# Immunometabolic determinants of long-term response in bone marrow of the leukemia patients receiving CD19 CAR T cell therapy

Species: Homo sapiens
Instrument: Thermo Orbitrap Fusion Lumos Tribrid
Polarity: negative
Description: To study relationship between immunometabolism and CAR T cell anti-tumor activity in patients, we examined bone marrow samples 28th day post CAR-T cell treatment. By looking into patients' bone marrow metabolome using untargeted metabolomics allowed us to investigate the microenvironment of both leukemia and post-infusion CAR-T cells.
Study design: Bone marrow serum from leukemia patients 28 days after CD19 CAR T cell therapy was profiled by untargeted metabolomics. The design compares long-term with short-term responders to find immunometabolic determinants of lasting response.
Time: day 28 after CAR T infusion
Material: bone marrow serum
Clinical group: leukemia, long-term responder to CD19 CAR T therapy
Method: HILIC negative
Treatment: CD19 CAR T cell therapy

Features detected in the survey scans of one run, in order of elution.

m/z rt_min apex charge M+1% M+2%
165.0768 3.96 7.2e4 - - -
295.1034 3.97 2.6e5 - - -
287.0166 3.97 8.7e4 - - -
507.3291 3.98 7.5e4 - - -
290.9972 3.98 7.1e4 - - -
202.0334 3.99 1.0e5 - - -
286.0150 4.00 5.9e5 - - -
151.0261 4.00 3.1e5 - - -
602.3476 4.00 2.8e5 1 38 23
71.0502 4.00 2.6e5 - - -
578.3472 4.01 5.7e5 - - -
612.3891 4.01 2.8e5 - - -
556.3528 4.02 1.8e5 - - -
310.0862 4.02 1.0e5 - - -
171.0663 4.02 7.4e4 - - -
359.1098 4.03 2.1e5 - - -
167.0826 4.03 1.7e5 - - -
293.0127 4.04 8.9e4 - - -
185.9625 4.04 7.8e4 - - -
555.3502 4.05 8.8e5 - - -
583.3820 4.05 5.1e5 1 21 -
581.3661 4.05 2.6e5 - - -
227.0538 4.05 1.1e5 - - -
411.1524 4.06 2.4e5 - - -
211.9769 4.06 9.9e4 - - -
239.0597 4.07 3.8e5 - - -
367.1571 4.08 7.1e4 - - -
243.0896 4.08 7.1e4 - - -
348.0769 4.10 1.8e5 - - -
88.0040 4.10 1.5e5 - - -
474.9646 4.10 1.1e5 - - -
409.0927 4.10 8.0e4 - - -
383.1075 4.11 1.2e5 - - -
112.9991 4.11 1.0e5 - - -
169.0118 4.11 9.0e4 - - -
481.2811 4.12 1.1e5 - - -
201.0599 4.12 9.4e4 - - -
113.0486 4.13 3.1e5 - - -
325.0655 4.14 8.0e5 - - -
280.0420 4.14 4.9e5 - - -
